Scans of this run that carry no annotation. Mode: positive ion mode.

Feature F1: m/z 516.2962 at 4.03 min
89.061=0.336
133.086=0.406
144.078=0.418
166.090=0.289
177.113=0.208
513.276=1.000
513.774=0.838
514.275=0.339

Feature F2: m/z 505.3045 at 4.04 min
67.015=0.024
80.054=0.034
89.060=0.654
90.065=0.037
124.081=0.026
133.087=1.000
134.090=0.090
144.077=0.652
155.099=0.035
166.090=0.379
175.097=0.073
177.113=0.604
178.118=0.042
188.103=0.169
199.094=0.053
210.117=0.076
221.138=0.259
222.143=0.023
232.127=0.044
243.159=0.029
254.143=0.022
262.137=0.022
265.164=0.053
266.183=0.022
309.189=0.037
331.171=0.051
391.191=0.026
435.222=0.029
472.259=0.030

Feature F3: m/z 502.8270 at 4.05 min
87.044=0.060
89.061=0.762
102.069=0.051
117.091=0.034
122.065=0.031
124.085=0.041
131.071=0.085
133.087=1.000
134.087=0.033
144.078=0.603
155.104=0.034
166.090=0.349
175.096=0.037
177.112=0.465
178.114=0.053
188.104=0.196
199.124=0.039
210.117=0.053
221.139=0.329
222.143=0.041
232.128=0.037
239.150=0.038
243.120=0.048
261.135=0.039
265.164=0.076
283.173=0.047
309.191=0.053
353.214=0.037
393.213=0.039
397.230=0.033
434.865=0.031
479.236=0.049
501.260=0.121

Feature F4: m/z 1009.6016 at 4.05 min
226.949=0.639
644.006=0.815
782.391=1.000

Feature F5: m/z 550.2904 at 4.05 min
295.264=0.051
502.756=0.042
516.282=1.000
516.785=0.637
517.283=0.145
524.265=0.542
524.768=0.337
525.263=0.052
527.772=0.057

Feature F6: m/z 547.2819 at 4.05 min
195.090=0.060
480.748=0.057
481.267=0.053
516.285=1.000
516.785=0.354
517.283=0.125
524.266=0.789
524.768=0.376
525.272=0.162
525.773=0.086

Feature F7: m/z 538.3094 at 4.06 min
89.061=0.323
133.087=0.262
144.077=0.261
166.090=0.207
177.113=0.165
188.104=0.201
535.289=1.000
535.789=0.608
536.291=0.209

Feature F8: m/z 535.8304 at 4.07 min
89.060=0.739
122.063=0.084
131.071=0.092
133.085=1.000
144.077=0.643
166.091=0.712
177.114=0.564
188.105=0.512
210.117=0.315
221.141=0.344
232.130=0.159
265.167=0.110
283.176=0.152
395.879=0.096
527.307=0.195

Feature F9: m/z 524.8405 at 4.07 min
80.054=0.045
87.044=0.085
89.060=0.962
102.067=0.100
117.094=0.033
124.082=0.113
133.086=1.000
134.090=0.082
142.089=0.047
144.078=0.792
155.101=0.116
166.090=0.575
175.096=0.059
177.113=0.769
178.118=0.091
188.104=0.231
199.126=0.051
210.116=0.076
221.139=0.235
232.129=0.089
283.173=0.074
287.146=0.034
305.162=0.033
309.194=0.039
331.174=0.038
349.183=0.034
393.208=0.047
437.251=0.040
463.249=0.033
523.267=0.083

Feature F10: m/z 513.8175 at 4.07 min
73.028=0.044
80.055=0.150
87.045=0.101
89.060=0.444
90.064=0.037
102.068=0.254
111.076=0.042
113.059=0.026
117.092=0.024
124.081=0.219
131.071=0.043
133.087=1.000
146.095=0.041
155.099=0.207
156.096=0.023
159.104=0.024
166.087=0.035
167.089=0.023
168.110=0.038
169.050=0.024
177.114=0.424
199.126=0.055
219.121=0.026
221.142=0.064
239.149=0.029
265.156=0.038

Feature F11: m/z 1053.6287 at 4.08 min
644.003=0.983
735.193=1.000

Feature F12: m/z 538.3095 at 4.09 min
89.061=0.593
102.068=0.179
124.082=0.262
133.086=1.000
144.077=0.197
146.094=0.193
155.100=0.180
166.091=0.128
177.113=0.445
221.139=0.161
535.288=0.637
535.786=0.456
536.291=0.157

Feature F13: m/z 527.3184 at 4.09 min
73.027=0.028
73.066=0.030
89.060=0.532
90.066=0.034
102.066=0.030
120.080=0.029
122.064=0.050
131.072=0.038
133.087=1.000
134.091=0.088
135.102=0.028
144.077=0.560
155.102=0.036
166.090=0.397
177.114=0.552
178.117=0.041
188.105=0.242
189.090=0.032
196.127=0.025
210.116=0.156
221.139=0.255
232.128=0.036
233.129=0.029
265.168=0.039
283.175=0.054
309.192=0.040
345.178=0.025
391.203=0.044
437.237=0.029
525.289=0.048

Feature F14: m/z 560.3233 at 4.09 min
89.060=0.334
133.087=0.509
144.078=0.431
166.091=0.352
188.103=0.389
557.301=1.000
557.803=0.812
558.307=0.390

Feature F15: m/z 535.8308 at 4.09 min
73.030=0.036
80.055=0.149
89.061=0.783
102.070=0.113
111.075=0.034
117.088=0.045
120.081=0.032
124.082=0.389
131.071=0.101
133.086=1.000
134.089=0.057
144.077=0.174
146.094=0.190
155.100=0.108
159.101=0.030
166.090=0.225
168.108=0.030
177.113=0.413
178.121=0.037
188.103=0.076
210.117=0.070
219.124=0.037
221.139=0.089
232.129=0.047
239.148=0.030
265.162=0.034
276.159=0.044
320.188=0.034
435.223=0.035
488.592=0.031
527.801=0.029
534.264=0.029

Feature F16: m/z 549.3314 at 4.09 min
87.043=0.059
89.060=0.810
90.063=0.053
122.063=0.037
124.081=0.058
131.071=0.080
133.087=1.000
134.090=0.094
144.077=0.693
155.101=0.046
166.091=0.641
175.099=0.036
177.113=0.708
178.114=0.081
188.103=0.368
199.095=0.036
210.118=0.237
221.139=0.227
232.129=0.210
239.149=0.046
254.146=0.076
265.167=0.086
283.177=0.093
287.146=0.040
331.175=0.041
479.240=0.039
507.274=0.036
523.276=0.043
546.284=0.041

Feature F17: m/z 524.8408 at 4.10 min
87.046=0.059
89.061=0.759
99.986=0.060
117.090=0.072
131.071=0.097
133.087=1.000
134.092=0.103
144.078=0.709
155.100=0.102
166.090=0.446
177.111=0.551
188.102=0.292
199.100=0.058
199.125=0.078
210.110=0.071
210.132=0.078
221.138=0.151
232.132=0.160
283.175=0.074
300.916=0.054
341.043=0.062
419.222=0.084
435.220=0.054
466.847=0.050
523.272=0.174

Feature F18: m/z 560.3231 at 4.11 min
89.060=0.537
133.087=0.659
144.076=0.463
166.092=0.331
188.103=0.325
557.300=1.000
557.804=0.571
558.300=0.306

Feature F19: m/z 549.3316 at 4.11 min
87.044=0.087
89.060=0.627
90.063=0.033
102.069=0.044
122.064=0.047
124.084=0.034
131.071=0.042
133.087=1.000
134.089=0.046
144.077=0.706
155.099=0.046
166.090=0.564
167.091=0.051
177.113=0.565
178.114=0.041
188.104=0.312
199.122=0.052
210.117=0.208
221.138=0.219
232.131=0.105
243.113=0.028
243.145=0.028
254.147=0.034
265.167=0.076
283.176=0.042
284.181=0.036
287.144=0.047
435.219=0.033
463.251=0.044

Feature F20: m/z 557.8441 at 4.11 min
67.014=0.078
87.047=0.069
89.061=0.811
90.062=0.069
117.091=0.112
124.081=0.145
133.086=1.000
134.091=0.091
144.079=0.528
146.094=0.075
166.091=0.796
177.113=0.572
188.104=0.642
199.095=0.068
199.139=0.102
210.120=0.281
221.142=0.149
232.129=0.183
254.145=0.303
265.165=0.080
283.173=0.086
309.190=0.089
549.327=0.082

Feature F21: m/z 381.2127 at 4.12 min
133.082=0.205
163.031=0.242
174.072=0.314
189.045=0.233
218.101=0.332
221.141=0.189
233.072=0.224
234.732=0.189
240.109=0.382
246.923=0.177
251.085=0.376
262.133=0.261
271.131=0.183
272.066=0.196
277.106=0.239
285.147=0.189
305.133=0.177
306.163=0.224
343.863=0.196
359.187=0.193
379.196=1.000

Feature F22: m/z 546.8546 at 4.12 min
73.064=0.048
80.056=0.081
87.043=0.039
89.060=0.769
122.064=0.070
124.079=0.057
131.070=0.073
133.087=1.000
134.088=0.074
135.103=0.051
144.077=0.909
153.083=0.053
155.097=0.041
161.117=0.047
166.090=0.694
177.113=0.615
178.115=0.094
188.102=0.367
199.084=0.040
199.125=0.038
210.117=0.183
221.139=0.276
232.133=0.058
254.136=0.040
265.165=0.107
283.178=0.088
287.152=0.039
349.179=0.047
419.231=0.053
545.281=0.104

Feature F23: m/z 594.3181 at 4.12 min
462.251=0.040
474.848=0.046
482.899=0.041
485.894=0.041
518.803=0.049
546.092=0.042
546.280=0.055
546.780=0.072
554.245=0.042
555.254=0.047
560.308=1.000
560.505=0.054
560.810=0.629
561.315=0.125
561.830=0.049
568.290=0.648
568.795=0.302
569.290=0.094
569.794=0.091
572.251=0.058
590.808=0.084
591.303=0.083

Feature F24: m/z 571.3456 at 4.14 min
87.043=0.095
89.060=0.665
102.069=0.051
117.093=0.052
131.071=0.034
133.086=1.000
134.089=0.076
144.078=0.919
155.099=0.032
166.090=0.689
167.095=0.045
175.095=0.075
177.112=0.648
178.114=0.066
188.104=0.439
210.117=0.298
221.138=0.235
232.128=0.202
254.140=0.042
261.133=0.034
265.166=0.050
283.175=0.086
305.155=0.032
309.197=0.075
331.178=0.046
349.179=0.040
375.201=0.055
419.230=0.031
435.216=0.045
567.295=0.036

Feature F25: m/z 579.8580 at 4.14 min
89.060=0.541
133.087=1.000
134.089=0.142
144.077=0.771
159.097=0.078
166.091=0.608
175.095=0.091
177.113=0.641
178.115=0.103
188.103=0.591
195.122=0.061
201.109=0.066
210.117=0.498
215.139=0.136
221.140=0.236
232.129=0.273
239.147=0.073
255.147=0.066
298.167=0.085
569.315=0.059
571.332=0.124
571.832=0.115
578.331=0.063

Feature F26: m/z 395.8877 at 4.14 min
89.059=0.146
111.973=0.083
133.087=0.087
144.078=0.112
166.090=0.081
177.114=0.093
189.043=0.136
205.006=0.087
207.052=0.100
240.114=0.414
251.079=0.167
262.126=0.198
276.911=0.081
277.097=0.259
295.110=0.115
303.114=0.093
308.089=0.098
315.155=0.098
321.122=0.101
355.946=0.081
356.101=0.091
393.874=1.000
394.203=0.528

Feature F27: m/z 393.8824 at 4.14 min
58.960=0.336
89.060=0.579
133.086=0.575
177.114=0.372
196.089=0.358
218.100=0.412
221.072=0.305
233.073=0.748
234.092=0.296
240.110=0.637
251.078=0.672
259.089=0.274
262.123=0.681
277.097=1.000
278.094=0.265
303.111=0.323
321.120=0.442
347.139=0.301
391.159=0.442

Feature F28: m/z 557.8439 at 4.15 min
80.055=0.076
87.045=0.062
89.060=0.557
102.068=0.182
111.072=0.031
117.092=0.022
120.079=0.023
124.081=0.266
133.086=1.000
134.090=0.057
144.076=0.022
146.094=0.045
155.099=0.247
159.102=0.031
168.107=0.038
175.097=0.037
177.113=0.346
195.094=0.027
199.126=0.085
219.123=0.022
221.137=0.059
239.147=0.025
243.153=0.030
265.162=0.025
283.176=0.025
533.283=0.033

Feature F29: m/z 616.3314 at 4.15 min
130.051=0.039
231.178=0.030
515.255=0.031
522.817=0.030
547.233=0.034
568.296=0.030
582.323=1.000
582.823=0.809
583.322=0.177
583.819=0.040
590.304=0.556
590.810=0.261
591.303=0.105
591.803=0.070
592.311=0.032
612.844=0.067
613.315=0.057

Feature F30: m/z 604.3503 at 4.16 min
89.060=0.464
133.086=0.555
144.077=0.568
166.091=0.520
177.113=0.316
188.104=0.317
210.118=0.222
221.140=0.172
601.325=1.000
601.830=0.603
602.333=0.276

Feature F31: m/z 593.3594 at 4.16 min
89.060=0.598
117.092=0.067
122.063=0.038
131.070=0.041
133.087=0.936
134.090=0.030
144.077=0.692
155.101=0.056
166.090=1.000
175.097=0.080
177.113=0.676
178.115=0.045
179.098=0.032
188.104=0.487
210.117=0.243
221.139=0.199
232.129=0.184
254.142=0.127
265.166=0.081
276.157=0.054
283.174=0.062
309.190=0.044
375.195=0.030
479.252=0.037
569.314=0.033
590.309=0.035
590.807=0.041

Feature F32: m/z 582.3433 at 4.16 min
73.029=0.023
80.056=0.089
87.046=0.062
89.060=0.507
90.064=0.045
102.068=0.216
111.073=0.044
117.092=0.047
124.081=0.160
131.072=0.043
133.087=1.000
134.091=0.042
144.078=0.068
146.094=0.147
155.099=0.303
166.092=0.039
168.108=0.052
175.097=0.060
177.113=0.491
178.115=0.039
188.104=0.040
199.125=0.107
210.116=0.022
221.139=0.116
243.154=0.046
265.165=0.062
309.190=0.041
562.301=0.028
579.314=0.094
579.813=0.103
580.325=0.021

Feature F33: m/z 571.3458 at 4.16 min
73.064=0.054
87.046=0.087
89.060=0.537
102.069=0.062
117.090=0.048
122.063=0.042
131.073=0.044
133.087=1.000
144.077=0.573
155.100=0.060
166.090=0.483
175.098=0.041
177.112=0.479
178.117=0.052
188.104=0.404
210.115=0.140
221.138=0.275
232.130=0.226
239.150=0.047
254.139=0.069
283.175=0.046
304.140=0.053
309.190=0.085
331.166=0.084
375.192=0.052
393.205=0.042
479.250=0.059
513.048=0.047
547.963=0.044
567.300=0.040
567.801=0.060
569.264=0.050

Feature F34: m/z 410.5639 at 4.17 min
89.061=0.082
144.077=0.127
196.085=0.158
207.051=0.102
218.102=0.122
233.072=0.224
240.111=0.209
243.117=0.070
251.079=0.168
262.125=0.131
277.096=0.224
321.127=0.102
337.026=0.064
354.873=0.065
370.880=0.115
393.878=0.086
408.691=0.068
408.883=1.000

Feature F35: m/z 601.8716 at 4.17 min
67.015=0.082
89.060=0.550
90.063=0.111
124.081=0.073
133.087=1.000
144.077=0.546
166.091=0.942
177.113=0.704
178.121=0.088
188.102=0.555
199.127=0.069
210.119=0.266
221.142=0.187
232.129=0.236
254.145=0.106
309.194=0.085
593.339=0.181
593.849=0.118
594.345=0.116

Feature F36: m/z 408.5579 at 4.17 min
89.062=0.838
111.045=0.372
122.066=0.518
133.086=0.681
137.062=0.576
174.073=0.434
183.077=1.000
196.086=0.900
205.088=0.298
227.104=0.408
233.067=0.382
240.108=0.414
259.083=0.309
277.096=0.885
278.095=0.324
280.932=0.309
284.139=0.691
321.130=0.324
328.163=0.523
393.872=0.602
394.212=0.319

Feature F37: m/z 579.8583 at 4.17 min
71.050=0.033
73.065=0.021
80.055=0.092
87.045=0.111
89.060=0.481
90.065=0.029
102.068=0.197
107.067=0.020
111.074=0.024
117.094=0.036
124.081=0.316
131.070=0.067
133.087=1.000
134.089=0.042
135.102=0.029
144.077=0.055
146.094=0.069
155.099=0.164
166.090=0.060
168.111=0.043
177.112=0.442
199.126=0.113
210.114=0.064
221.141=0.163
239.153=0.024
243.149=0.028
283.176=0.036
371.229=0.023

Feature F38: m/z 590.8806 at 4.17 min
73.067=0.036
89.060=0.705
117.091=0.040
122.065=0.038
124.084=0.084
131.071=0.055
133.086=1.000
134.090=0.081
144.077=0.828
155.100=0.048
166.091=0.688
175.097=0.119
177.113=0.621
188.103=0.495
199.128=0.040
210.117=0.302
221.140=0.237
232.130=0.221
254.141=0.159
265.171=0.109
276.155=0.049
283.175=0.088
309.189=0.104
375.204=0.038
393.208=0.038
523.275=0.032
569.315=0.048
589.310=0.121

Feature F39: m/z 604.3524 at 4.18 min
80.055=0.073
87.045=0.106
89.060=0.614
102.068=0.112
117.092=0.050
124.081=0.232
131.071=0.049
133.087=1.000
134.090=0.050
144.076=0.097
146.096=0.137
155.100=0.146
166.092=0.113
168.107=0.035
175.097=0.047
177.113=0.457
188.106=0.085
199.126=0.085
210.117=0.069
221.139=0.193
232.130=0.036
243.154=0.035
265.164=0.030
283.178=0.027
601.324=0.125
601.832=0.081
602.332=0.074

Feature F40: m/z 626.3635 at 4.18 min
89.061=0.061
133.087=0.181
144.078=0.159
166.091=0.127
177.114=0.089
188.105=0.115
210.116=0.071
622.031=0.084
623.033=1.000
623.342=0.242
623.848=0.108
624.033=0.346
624.344=0.053

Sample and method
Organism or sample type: Homo sapiens
Instrument: maXis
Study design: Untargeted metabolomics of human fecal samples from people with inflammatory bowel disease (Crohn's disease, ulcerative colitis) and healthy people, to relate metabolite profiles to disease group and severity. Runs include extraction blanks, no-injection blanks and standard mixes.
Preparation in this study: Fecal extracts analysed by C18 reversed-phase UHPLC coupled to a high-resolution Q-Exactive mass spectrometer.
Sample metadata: material: feces; clinical group: Crohn's disease
Dataset: IBD Severity Part 2 Human Samples
